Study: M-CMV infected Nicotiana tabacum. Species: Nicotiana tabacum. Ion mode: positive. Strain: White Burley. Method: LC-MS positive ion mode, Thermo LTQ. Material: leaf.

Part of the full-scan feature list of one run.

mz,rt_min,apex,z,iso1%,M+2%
175.9,0.56,2.1e4,-,-,-
951.9,0.56,2.0e4,-,-,-
833.9,0.56,2.0e4,1,39,-
838.4,0.56,2.0e4,-,-,-
489.1,0.56,2.0e4,-,-,-
238.7,0.56,1.9e4,-,-,-
631.9,0.56,1.9e4,-,-,-
625.6,0.56,1.9e4,-,-,-
476.8,0.56,1.9e4,-,-,-
467.4,0.56,1.9e4,-,-,-
645.1,0.56,1.8e4,-,-,-
424.1,0.56,1.8e4,-,-,-
934.0,0.56,1.7e4,-,-,-
479.2,0.56,1.7e4,-,-,-
487.0,0.56,1.7e4,-,-,-
819.6,0.56,1.6e4,-,-,-
654.7,0.56,1.6e4,-,-,-
270.0,0.56,1.6e4,-,-,-
211.3,0.56,1.6e4,-,-,-
490.1,0.56,1.6e4,-,-,-
362.0,0.56,1.6e4,-,-,-
288.1,0.56,1.6e4,-,-,-
675.5,0.56,1.5e4,-,-,-
700.2,0.56,1.5e4,-,-,-
256.1,0.56,1.4e4,-,-,-
814.0,0.56,1.4e4,-,-,-
332.8,0.56,1.4e4,-,-,-
751.0,0.56,1.4e4,-,-,-
900.7,0.56,1.4e4,-,-,-
705.6,0.56,1.4e4,-,-,-
703.9,0.56,1.4e4,-,-,-
641.8,0.56,1.3e4,-,-,-
462.2,0.56,1.3e4,-,-,-
618.7,0.56,1.3e4,-,-,-
439.5,0.56,1.2e4,-,-,-
598.0,0.56,1.1e4,-,-,-
272.7,0.56,1.1e4,-,-,-
586.9,0.56,1.1e4,-,-,-
372.9,0.56,9.2e3,-,-,-
394.9,0.56,8.7e3,-,-,-
459.1,0.57,5.2e4,-,-,-
178.0,0.57,3.9e4,-,-,-
380.0,0.57,3.8e4,-,-,-
304.4,0.57,3.6e4,-,-,-
624.2,0.57,3.4e4,-,-,-
646.3,0.57,3.3e4,-,-,-
444.3,0.57,3.0e4,-,-,-
260.9,0.57,3.0e4,-,-,-
160.1,0.57,2.8e4,-,-,-
529.0,0.57,2.8e4,-,-,-
557.0,0.57,2.5e4,-,-,-
142.0,0.57,2.4e4,-,-,-
401.7,0.57,2.4e4,-,-,-
687.8,0.57,2.4e4,-,-,-
502.9,0.57,2.4e4,-,-,-
280.9,0.57,2.4e4,-,-,-
161.0,0.57,2.4e4,-,-,-
430.2,0.57,2.3e4,-,-,-
589.9,0.57,2.2e4,-,-,-
306.7,0.57,2.2e4,-,-,-
555.0,0.57,2.2e4,-,-,-
730.7,0.57,2.1e4,-,-,-
732.9,0.57,2.1e4,-,-,-
539.6,0.57,2.0e4,-,-,-
268.2,0.57,2.0e4,-,-,-
938.5,0.57,1.9e4,-,-,-
832.8,0.57,1.9e4,-,-,-
903.4,0.57,1.8e4,-,-,-
485.0,0.57,1.7e4,-,-,-
818.9,0.57,1.6e4,-,-,-
776.9,0.57,1.6e4,-,-,-
930.6,0.57,1.5e4,-,-,-
895.4,0.57,1.5e4,1,88,-
668.2,0.57,1.4e4,-,-,-
693.9,0.57,1.4e4,-,-,-
614.9,0.57,1.3e4,-,-,-
256.5,0.57,1.3e4,-,-,-
946.7,0.57,1.3e4,-,-,-
770.2,0.57,1.3e4,-,-,-
318.9,0.57,1.3e4,-,-,-
715.1,0.57,1.2e4,-,-,-
987.6,0.57,1.2e4,-,-,-
86.0,0.57,1.2e4,-,-,-
425.0,0.57,1.2e4,-,-,-
738.7,0.57,1.2e4,-,-,-
784.5,0.57,1.1e4,-,-,-
428.8,0.57,1.0e4,-,-,-
890.6,0.57,9.5e3,-,-,-
800.7,0.57,9.4e3,-,-,-
766.1,0.57,9.3e3,-,-,-
873.1,0.57,3.2e4,-,-,-
182.8,0.57,2.8e4,-,-,-
480.8,0.57,2.8e4,-,-,-
278.3,0.57,2.6e4,-,-,-
176.1,0.57,2.5e4,-,-,-
717.3,0.57,2.5e4,1,53,-
418.6,0.57,2.1e4,-,-,-
731.8,0.57,1.8e4,-,-,-
962.7,0.57,1.7e4,-,-,-
836.3,0.57,1.7e4,-,-,-
913.9,0.57,1.5e4,-,-,-
926.3,0.57,1.5e4,-,-,-
638.7,0.57,1.4e4,-,-,-
609.0,0.57,1.3e4,-,-,-
465.8,0.57,1.2e4,-,-,-
996.8,0.57,1.2e4,-,-,-
805.1,0.57,1.1e4,-,-,-
334.6,0.57,1.1e4,-,-,-
754.4,0.57,1.0e4,-,-,-
363.9,0.58,3.3e4,-,-,-
780.7,0.58,2.1e4,-,-,-
591.1,0.58,2.0e4,-,-,-
415.0,0.58,1.9e4,-,-,-
715.9,0.58,1.8e4,-,-,-
206.1,0.58,1.8e4,-,-,-
482.6,0.58,1.6e4,-,-,-
615.9,0.58,1.6e4,-,-,-
771.5,0.58,1.5e4,-,-,-
629.0,0.58,1.4e4,-,-,-
511.6,0.58,1.4e4,-,-,-
888.9,0.58,1.1e4,-,-,-
414.1,0.58,1.0e4,-,-,-
274.4,0.58,9.7e3,-,-,-
566.9,0.59,2.1e4,-,-,-
959.5,0.59,1.5e4,-,-,-
582.8,0.59,1.5e4,-,-,-
674.0,0.59,1.4e4,-,-,-
618.1,0.59,1.4e4,-,-,-
298.0,0.59,1.1e4,-,-,-
932.0,0.59,1.0e4,-,-,-
654.2,0.59,9.3e3,-,-,-
961.7,0.59,8.8e3,-,-,-
300.8,0.60,2.4e4,-,-,-
700.9,0.60,1.3e4,-,-,-
317.2,0.60,4.0e4,1,21,-
284.7,0.60,2.4e4,-,-,-
467.0,0.60,2.0e4,-,-,-
305.0,0.60,2.0e4,-,-,-
580.8,0.60,1.8e4,-,-,-
666.9,0.60,1.7e4,-,-,-
818.6,0.60,1.6e4,-,-,-
650.7,0.60,1.5e4,-,-,-
734.7,0.60,1.4e4,-,-,-
352.1,0.60,1.3e4,-,-,-
910.6,0.60,1.1e4,-,-,-
825.4,0.60,1.0e4,-,-,-
662.8,0.60,8.6e3,-,-,-
252.9,0.61,5.3e4,-,-,-
518.8,0.61,4.9e4,1,35,-
406.9,0.61,4.8e4,-,-,-
450.9,0.61,4.3e4,1,33,-
702.7,0.61,4.0e4,-,-,-
520.9,0.61,3.8e4,1,29,-
550.9,0.61,3.6e4,-,-,-
618.8,0.61,3.1e4,-,-,-
239.1,0.61,3.0e4,-,-,-
351.0,0.61,2.9e4,-,-,-
435.0,0.61,2.6e4,-,-,-
602.6,0.61,2.6e4,1,56,-
325.2,0.61,2.4e4,-,-,-
453.1,0.61,2.4e4,-,-,-
466.8,0.61,2.3e4,-,-,-
604.8,0.61,2.3e4,1,57,-
238.0,0.61,2.2e4,-,-,-
788.7,0.61,1.9e4,-,-,-
553.0,0.61,1.9e4,-,-,-
636.7,0.61,1.6e4,-,-,-
648.8,0.61,1.6e4,-,-,-
770.7,0.61,1.5e4,1,76,-
867.7,0.61,1.5e4,-,-,-
816.8,0.61,1.5e4,-,-,-
690.8,0.61,1.4e4,-,-,-
772.6,0.61,1.4e4,1,57,-
353.1,0.61,1.4e4,-,-,-
985.0,0.61,1.2e4,-,-,-
490.9,0.62,4.8e4,-,-,-
588.8,0.62,4.6e4,-,-,-
112.0,0.62,4.3e4,-,-,-
634.7,0.62,3.9e4,1,32,-
506.8,0.62,3.7e4,-,-,-
656.8,0.62,3.6e4,1,35,-
298.9,0.62,3.6e4,-,-,-
574.8,0.62,3.4e4,-,-,-
742.7,0.62,3.1e4,-,-,-
672.6,0.62,3.0e4,-,-,-
674.7,0.62,2.6e4,1,21,-
740.6,0.62,2.5e4,1,59,-
339.0,0.62,2.5e4,-,-,-
736.7,0.62,1.9e4,-,-,-
493.0,0.62,1.5e4,-,-,-
842.7,0.62,1.5e4,-,-,-
886.6,0.62,1.4e4,-,-,-
408.7,0.62,1.4e4,-,-,-
986.6,0.62,1.2e4,-,-,-
940.8,0.62,1.2e4,-,-,-
916.8,0.62,1.2e4,-,-,-
456.9,0.62,1.1e4,-,-,-
839.7,0.62,1.1e4,-,-,-
898.7,0.62,1.1e4,-,-,-
764.9,0.62,1.0e4,-,-,-
